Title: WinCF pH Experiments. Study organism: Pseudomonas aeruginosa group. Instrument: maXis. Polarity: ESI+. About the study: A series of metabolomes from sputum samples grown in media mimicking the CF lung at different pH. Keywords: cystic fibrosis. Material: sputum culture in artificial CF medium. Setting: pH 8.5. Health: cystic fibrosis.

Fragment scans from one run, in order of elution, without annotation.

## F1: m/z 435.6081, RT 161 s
10-100%: m/z 136.0604, 112.0499, 216.0887, 152.0576, 153.0585, 185.0911, 390.2036, 192.0750, 119.0377, 189.0933

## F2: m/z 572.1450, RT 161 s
10-100%: m/z 152.0568, 136.0614, 216.0878, 192.0735, 112.0487, 493.0762, 81.0354, 154.0611, 214.1278, 113.0418

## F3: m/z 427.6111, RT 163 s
10-100%: m/z 136.0624, 112.0511, 152.0572, 127.0864, 228.1105, 81.0334, 110.0718, 213.1575, 188.0861, 135.0312

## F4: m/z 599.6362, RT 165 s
10-100%: m/z 136.0619, 152.0557, 216.0881, 492.0681, 493.0766, 137.0599, 332.0799
0-10%: m/z 161.0571, 357.8420, 547.1593

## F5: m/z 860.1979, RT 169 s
10-100%: m/z 136.0620, 161.0610, 386.0795, 137.0551, 225.0835, 860.1977, 127.0607, 483.0574, 112.0521, 137.0830

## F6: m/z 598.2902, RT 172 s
10-100%: m/z 513.2377, 513.7369, 171.1155, 136.0600, 152.0563, 514.2358, 428.1992, 412.2227, 171.0765, 216.0889

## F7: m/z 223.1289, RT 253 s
10-100%: m/z 179.0599, 152.0510, 153.0493, 207.0583, 197.0688, 171.0549, 130.0492, 177.0059, 144.0417, 180.0607

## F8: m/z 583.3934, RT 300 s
10-100%: m/z 488.2949, 337.2584, 370.2350, 412.2820, 215.1407, 85.0668, 430.2880, 531.0734, 127.0896, 324.1258

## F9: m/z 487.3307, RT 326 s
10-100%: m/z 244.1696, 245.1802, 119.0505, 201.0069, 255.9810, 318.1240, 190.9343, 298.1364, 278.1769, 242.1508

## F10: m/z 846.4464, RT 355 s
10-100%: m/z 415.2111, 119.0857, 281.1409, 416.2173, 437.1951, 184.0720, 432.2397
0-10%: m/z 415.8161, 133.0658, 135.0800

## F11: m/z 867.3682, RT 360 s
10-100%: m/z 453.1667, 454.1693, 437.1953, 455.1724, 366.1425, 155.1185, 430.0278, 454.2050, 156.1303, 502.1340

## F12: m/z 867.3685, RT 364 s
10-100%: m/z 453.1660, 454.1701, 437.1923, 455.1692, 636.9645, 606.5386
0-10%: m/z 683.3888, 339.2607, 832.0169, 226.8983

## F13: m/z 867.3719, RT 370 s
10-100%: m/z 453.1680, 454.1711, 455.1662
0-10%: m/z 437.1938, 453.2283, 456.1670, 438.1949, 312.2848, 337.0103, 453.2849

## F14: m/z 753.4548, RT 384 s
10-100%: m/z 437.1938, 438.1984, 339.2479
0-10%: m/z 119.0852, 439.1931, 338.2303, 184.0711, 152.0591, 138.0548, 303.1341

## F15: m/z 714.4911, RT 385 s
10-100%: m/z 282.2818, 437.1900, 300.2853, 283.2809, 295.1649, 416.3260, 439.2013, 677.1789, 281.7659, 299.2015

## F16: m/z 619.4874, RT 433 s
10-100%: m/z 341.3045, 321.2393, 322.2411, 319.2298, 461.2682, 275.1974, 365.1329, 335.2188, 322.2812, 342.3036

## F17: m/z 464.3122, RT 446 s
10-100%: m/z 464.3059, 156.0760, 122.0031, 184.0744, 165.0621, 210.1225, 140.0663, 428.1955, 129.1394, 95.0846

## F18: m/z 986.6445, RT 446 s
10-100%: m/z 482.3230, 504.3053, 483.3296, 341.3041, 461.2637, 505.3065, 464.3158
0-10%: m/z 506.3147, 342.3123, 465.3207

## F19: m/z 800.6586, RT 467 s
10-100%: m/z 184.0728, 264.2677, 602.5874, 185.0758
0-10%: m/z 366.1368, 204.0876, 621.6071, 590.5813, 782.6630, 604.6004

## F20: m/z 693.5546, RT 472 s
10-100%: m/z 552.5387, 184.0725, 553.5411, 326.3063, 393.2572, 167.1428, 550.5207, 351.2651, 350.2676, 337.2697

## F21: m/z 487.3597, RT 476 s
10-100%: m/z 487.3599, 87.0453, 166.9879, 252.9902, 228.1154, 291.1819, 205.1194, 89.1104, 164.9239, 292.2378

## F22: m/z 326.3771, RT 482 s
10-100%: m/z 326.3804, 186.2216, 105.0683, 121.1069, 97.1035, 189.1724, 215.1469, 147.0780, 173.1317, 111.0817

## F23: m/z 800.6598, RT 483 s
10-100%: m/z 184.0733, 602.5807, 264.2677
0-10%: m/z 603.5911, 782.6470, 185.0779, 621.5961, 125.0006, 265.2732, 661.6108

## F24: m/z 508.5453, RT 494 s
10-100%: m/z 508.5462, 284.2942
0-10%: m/z 256.2644, 97.1112, 163.1650, 369.3372, 149.1026, 155.0136, 451.3329, 385.2928

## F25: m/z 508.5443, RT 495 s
10-100%: m/z 508.5427, 284.2892, 256.2645, 155.0097
0-10%: m/z 184.0726, 469.1662, 125.0675, 471.0928, 81.0686, 282.3127

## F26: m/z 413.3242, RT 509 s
10-100%: m/z 413.3224, 264.2696, 139.0448, 125.0075
0-10%: m/z 135.1176, 257.2196, 91.0562, 219.1714, 263.1964, 296.0805

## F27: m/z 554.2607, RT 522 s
10-100%: m/z 554.2591, 419.1771, 204.1417, 551.6391, 420.1838, 445.3606, 177.1486, 160.1172, 322.2501, 287.0156

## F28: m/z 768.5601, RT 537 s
10-100%: m/z 184.0737, 627.5320, 260.1661, 185.0761, 261.1603, 628.5402, 186.0727, 341.3081, 489.3173, 126.1301

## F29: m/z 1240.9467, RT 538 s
10-100%: m/z 703.5716, 704.5734, 184.0726, 705.5720, 725.5488
0-10%: m/z 706.5544, 773.6141, 185.0807, 704.7191, 538.3803

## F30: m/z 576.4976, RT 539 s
10-100%: m/z 576.4949, 298.3093, 219.1724, 305.2098, 204.7693, 245.1600, 212.2115, 198.9600, 183.7945, 171.1413
